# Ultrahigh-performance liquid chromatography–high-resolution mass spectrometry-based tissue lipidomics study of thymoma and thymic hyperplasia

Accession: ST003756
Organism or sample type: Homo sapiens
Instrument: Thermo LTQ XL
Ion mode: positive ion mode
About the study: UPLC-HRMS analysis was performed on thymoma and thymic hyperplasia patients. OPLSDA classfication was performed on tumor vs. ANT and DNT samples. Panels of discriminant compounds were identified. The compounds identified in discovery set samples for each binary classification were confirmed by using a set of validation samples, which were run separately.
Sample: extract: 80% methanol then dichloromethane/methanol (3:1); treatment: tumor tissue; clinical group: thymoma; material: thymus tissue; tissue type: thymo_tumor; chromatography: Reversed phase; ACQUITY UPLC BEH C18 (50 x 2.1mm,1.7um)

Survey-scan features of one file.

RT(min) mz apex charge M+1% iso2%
14.44 940.735 2.0e4 1 56 25
14.44 878.695 2.0e4 - - -
14.44 1152.066 1.9e4 - - -
14.44 685.513 1.4e4 - - -
14.44 752.636 1.2e4 - - -
14.44 602.586 1.2e4 - - -
14.44 724.621 1.2e4 1 52 -
14.44 717.521 1.2e4 1 48 -
14.44 266.279 1.1e4 - - -
14.46 678.601 4.1e4 1 45 -
14.46 112.004 2.7e4 - - -
14.46 564.569 2.5e4 - - -
14.46 912.703 2.2e4 1 71 -
14.46 505.501 2.2e4 - - -
14.46 1151.062 1.5e4 - - -
14.46 112.115 1.4e4 - - -
14.47 1173.189 4.2e4 1 72 41
14.47 924.740 3.2e4 1 62 -
14.47 115.122 2.8e4 - - -
14.47 896.709 2.4e4 1 77 -
14.47 196.845 2.2e4 - - -
14.47 1194.107 1.8e4 1 56 -
14.47 505.496 1.5e4 - - -
14.47 198.741 1.5e4 - - -
14.47 1085.102 1.2e4 1 56 -
14.49 868.676 6.8e4 1 52 15
14.49 504.524 3.3e4 1 50 -
14.49 672.590 2.2e4 1 39 -
14.49 672.625 1.3e4 1 47 -
14.50 1060.048 6.1e4 1 92 -
14.50 698.252 2.2e4 - - -
14.50 550.564 1.9e4 - - -
14.50 576.580 1.7e4 1 31 -
14.50 780.669 1.5e4 1 51 -
14.50 198.738 1.3e4 - - -
14.50 1068.074 1.2e4 - - -
14.52 626.570 2.8e4 1 36 -
14.54 1199.205 3.1e4 - - -
14.54 850.627 2.2e4 1 45 -
14.54 530.546 1.9e4 - - -
14.54 648.590 1.9e4 1 45 -
14.54 778.652 1.4e4 1 55 -
14.54 505.532 1.3e4 - - -
14.54 531.508 1.2e4 - - -
14.54 609.652 1.2e4 - - -
14.54 198.739 1.1e4 - - -
14.55 800.615 1.1e5 1 42 8
14.55 902.696 3.2e4 1 45 -
14.55 663.674 2.2e4 1 53 -
14.55 530.507 2.1e4 - - -
14.55 682.596 1.9e4 1 38 -
14.55 832.658 1.2e4 1 60 -
14.57 777.779 1.2e5 1 47 10
14.57 708.611 5.6e4 1 39 -
14.57 680.580 3.6e4 1 40 -
14.57 806.683 1.8e4 1 73 -
14.57 590.585 1.3e4 - - -
14.57 652.584 1.3e4 1 41 -
14.57 654.563 1.2e4 - - -
14.58 824.613 9.2e4 1 45 10
14.58 726.636 3.1e4 1 49 -
14.58 1094.089 1.5e4 1 73 33
14.58 139.122 1.2e4 - - -
14.60 292.299 7.8e4 1 14 -
14.60 111.091 3.5e4 - - -
14.60 803.793 3.1e4 1 63 19
14.60 573.570 2.4e4 1 41 -
14.60 734.626 2.4e4 1 47 -
14.60 530.513 2.2e4 - - -
14.60 583.611 2.2e4 1 34 -
14.60 577.564 2.0e4 1 33 -
14.60 544.455 1.2e4 - - -
14.61 551.549 2.6e4 1 40 -
14.61 522.595 1.9e4 - - -
14.61 744.647 1.1e4 1 69 -
14.63 784.663 4.1e4 1 53 14
14.63 716.616 3.5e4 1 44 -
14.63 894.691 2.2e4 1 57 -
14.63 706.595 1.4e4 - - -
14.63 530.549 1.4e4 - - -
14.63 507.531 1.3e4 - - -
14.63 768.669 1.1e4 1 39 -
14.65 1037.051 2.8e4 1 36 13
14.65 559.562 2.0e4 - - -
14.65 876.680 1.2e4 1 53 -
14.66 826.630 1.6e4 1 46 -
14.66 695.555 1.4e4 1 41 -
14.68 794.684 6.2e4 1 44 10
14.68 1062.064 4.7e4 1 73 -
14.68 766.653 4.3e4 1 47 -
14.69 860.269 7.4e4 1 59 39
14.69 558.558 5.6e4 - - -
14.69 792.668 3.3e4 1 45 -
14.69 530.500 1.6e4 - - -
14.69 572.486 1.2e4 - - -
14.71 820.699 4.7e4 1 45 16
14.72 708.509 5.0e4 1 41 -
14.72 660.638 2.1e4 - - -
14.72 666.637 1.5e4 1 34 -
14.74 532.523 1.3e4 1 55 -
14.74 532.529 1.2e4 - - -
14.74 430.407 1.2e4 - - -
14.76 577.601 6.5e4 1 32 -
14.76 846.618 2.4e4 1 61 17
14.76 648.590 2.3e4 1 42 -
14.76 582.559 1.7e4 1 32 -
14.76 676.622 1.2e4 1 42 -
14.77 803.670 3.6e4 1 39 -
14.77 674.605 2.1e4 1 45 -
14.77 687.673 1.9e4 1 41 -
14.77 550.626 1.4e4 - - -
14.77 702.636 1.3e4 1 48 -
14.79 664.622 3.8e4 1 33 -
14.79 738.621 1.2e4 - - -
14.81 642.602 3.2e4 1 65 -
14.81 679.668 1.8e4 1 45 -
14.82 634.612 9.9e4 1 28 6
14.82 598.575 4.9e4 1 30 -
14.82 776.650 1.5e4 1 60 -
14.84 852.682 1.0e5 1 44 -
14.84 904.712 4.8e4 1 53 15
14.84 716.616 2.5e4 - - -
14.84 949.786 1.2e4 - - -
14.85 254.284 8.8e4 1 10 -
14.85 828.682 6.7e4 1 44 19
14.85 623.559 1.6e4 - - -
14.85 1170.106 1.2e4 1 88 -
14.87 693.522 4.6e4 1 28 -
14.87 535.554 4.3e4 1 32 -
14.87 661.515 3.1e4 1 31 -
14.87 605.544 2.7e4 1 46 -
14.87 826.628 2.0e4 1 44 -
14.87 544.543 1.3e4 - - -
14.89 645.541 1.1e5 1 30 6
14.89 854.697 6.7e4 1 49 11
14.89 920.751 1.6e4 1 56 -
14.89 196.848 1.4e4 - - -
14.90 680.478 4.1e4 1 36 -
14.90 948.783 2.0e4 - - -
14.90 956.743 1.3e4 1 58 -
14.93 677.690 4.4e4 1 51 -
14.93 720.647 3.5e4 1 38 10
14.93 904.757 2.8e4 1 54 -
14.93 656.580 2.4e4 1 36 -
14.93 946.766 1.7e4 - - -
14.93 924.740 1.5e4 1 66 29
14.93 580.600 1.3e4 - - -
14.93 671.555 1.2e4 1 55 -
14.95 974.798 2.1e4 1 63 -
14.95 684.611 1.9e4 - - -
14.95 902.741 1.9e4 1 51 -
14.95 798.678 1.7e4 1 55 -
14.95 530.346 1.3e4 - - -
14.97 932.789 4.3e4 1 54 17
14.97 956.788 4.0e4 1 61 -
14.97 651.674 3.6e4 1 33 -
14.97 794.684 2.7e4 1 51 -
14.97 928.756 2.7e4 1 54 -
14.98 930.773 5.2e4 1 59 -
14.98 958.804 3.9e4 1 63 -
14.98 914.779 1.2e4 - - -
15.00 920.707 2.6e4 1 67 -
15.02 870.692 1.0e5 1 44 13
15.03 623.644 9.2e4 1 31 -
15.03 772.272 7.9e4 1 55 38
15.03 670.608 4.1e4 1 41 -
15.03 940.793 4.0e4 1 66 19
15.03 894.691 3.8e4 1 56 -
15.03 880.712 3.1e4 1 45 19
15.03 718.590 1.5e4 - - -
15.03 721.716 1.2e4 1 57 -
15.03 732.610 1.1e4 - - -
15.05 630.617 1.0e5 1 35 7
15.05 617.596 2.8e4 1 34 -
15.05 577.601 2.6e4 1 36 -
15.05 974.746 1.5e4 1 59 -
15.05 760.641 1.5e4 - - -
15.05 846.682 1.4e4 - - -
15.05 649.653 1.4e4 - - -
15.06 896.708 2.5e4 1 77 21
15.06 718.631 1.9e4 - - -
15.08 591.581 1.0e5 1 25 -
15.08 674.642 2.9e4 1 52 -
15.08 808.699 2.4e4 1 47 -
15.08 667.669 1.7e4 1 46 -
15.08 780.668 1.7e4 1 46 -
15.08 196.850 1.6e4 - - -
15.08 1155.149 1.1e4 - - -
15.10 710.627 4.3e4 1 50 -
15.10 708.611 2.1e4 - - -
15.10 885.660 1.4e4 1 57 -
15.11 565.565 5.3e4 1 34 -
15.11 682.596 3.6e4 1 47 -
15.11 1180.162 2.7e4 1 75 40
15.11 736.642 2.5e4 - - -
15.14 575.585 8.3e4 1 26 7
15.14 294.315 3.7e4 1 20 -
15.14 828.644 2.3e4 1 66 -
15.14 532.581 1.6e4 - - -
15.16 805.810 1.1e5 1 46 12
